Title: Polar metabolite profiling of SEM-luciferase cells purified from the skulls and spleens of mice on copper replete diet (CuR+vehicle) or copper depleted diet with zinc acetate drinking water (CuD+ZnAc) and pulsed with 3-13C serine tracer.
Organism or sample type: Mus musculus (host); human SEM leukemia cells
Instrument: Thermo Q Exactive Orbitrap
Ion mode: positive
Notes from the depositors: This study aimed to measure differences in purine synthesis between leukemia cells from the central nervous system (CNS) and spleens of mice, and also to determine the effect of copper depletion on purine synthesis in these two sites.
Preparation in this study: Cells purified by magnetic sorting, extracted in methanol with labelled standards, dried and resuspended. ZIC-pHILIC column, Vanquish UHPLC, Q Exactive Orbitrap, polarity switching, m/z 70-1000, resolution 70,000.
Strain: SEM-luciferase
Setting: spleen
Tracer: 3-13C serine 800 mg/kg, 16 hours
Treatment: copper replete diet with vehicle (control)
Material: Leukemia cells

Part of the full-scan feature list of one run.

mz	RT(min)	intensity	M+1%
289.045	9.46	2.4e5	-
300.072	9.46	2.3e5	-
466.033	9.47	1.3e6	-
245.036	9.47	1.0e6	-
965.076	9.47	7.8e5	47
106.111	9.47	6.7e5	-
424.066	9.47	6.1e5	-
131.033	9.47	6.0e5	-
410.352	9.47	5.6e5	-
776.052	9.47	5.3e5	-
109.076	9.47	2.2e5	-
388.234	9.47	2.1e5	-
621.406	9.47	1.7e5	-
771.058	9.49	1.2e6	-
956.111	9.49	6.8e5	52
416.049	9.49	6.2e5	-
646.054	9.49	4.5e5	-
353.045	9.49	4.2e5	-
591.003	9.49	3.8e5	-
83.233	9.49	3.4e5	-
83.232	9.49	2.6e5	-
104.118	9.49	2.5e5	-
545.994	9.51	1.1e6	19
142.019	9.51	7.4e5	-
276.109	9.51	6.5e5	-
912.081	9.51	4.0e5	-
465.049	9.51	3.1e5	-
325.048	9.51	2.4e5	-
343.279	9.51	2.3e5	-
152.056	9.51	1.9e5	-
756.141	9.53	8.6e5	30
386.041	9.53	7.1e5	-
484.077	9.53	4.3e5	-
607.046	9.53	3.3e5	-
897.163	9.53	3.3e5	-
557.056	9.53	2.5e5	-
262.143	9.55	4.9e5	-
372.021	9.55	3.2e5	-
372.975	9.55	2.4e5	-
184.089	9.55	2.1e5	-
438.195	9.55	1.8e5	-
357.106	9.57	1.6e6	26
120.966	9.57	1.1e6	-
851.064	9.57	6.4e5	-
868.596	9.57	4.2e5	-
165.011	9.57	3.2e5	-
496.077	9.57	2.2e5	-
156.065	9.57	1.9e5	-
917.603	9.59	4.6e5	-
570.964	9.59	4.6e5	-
913.604	9.59	3.9e5	-
141.982	9.59	3.9e5	-
983.615	9.59	2.9e5	97
386.990	9.59	2.1e5	-
198.075	9.59	2.1e5	-
85.788	9.59	1.7e5	-
809.585	9.61	1.6e6	57
142.032	9.61	1.4e6	-
283.052	9.61	1.0e6	-
950.610	9.61	8.0e5	73
706.571	9.61	7.3e5	-
787.571	9.61	6.9e5	48
842.591	9.61	5.1e5	103
576.040	9.61	5.0e5	-
142.070	9.61	4.8e5	-
979.114	9.61	4.7e5	-
988.117	9.61	4.6e5	-
679.555	9.61	4.3e5	-
187.070	9.61	4.0e5	-
527.046	9.61	3.8e5	-
241.044	9.61	3.5e5	-
78.455	9.61	2.5e5	-
435.194	9.61	2.4e5	-
401.117	9.61	2.4e5	-
85.789	9.61	2.3e5	-
205.189	9.61	2.1e5	-
279.676	9.61	1.9e5	-
776.580	9.63	1.6e6	56
739.073	9.63	1.3e6	47
880.098	9.63	1.1e6	79
635.558	9.63	9.5e5	-
717.059	9.63	6.9e5	-
847.593	9.63	6.8e5	89
70.120	9.63	6.1e5	-
820.576	9.63	4.9e5	-
138.042	9.63	4.1e5	-
142.072	9.63	3.7e5	-
347.151	9.63	3.6e5	-
869.074	9.63	3.2e5	-
636.060	9.63	2.8e5	-
119.085	9.63	2.3e5	-
70.760	9.63	2.3e5	-
142.037	9.63	2.2e5	-
179.063	9.63	1.8e5	-
397.143	9.63	1.7e5	-
532.086	9.65	8.4e5	43
179.981	9.65	6.5e5	-
97.028	9.65	5.8e5	-
728.050	9.65	5.5e5	-
646.549	9.65	5.3e5	58
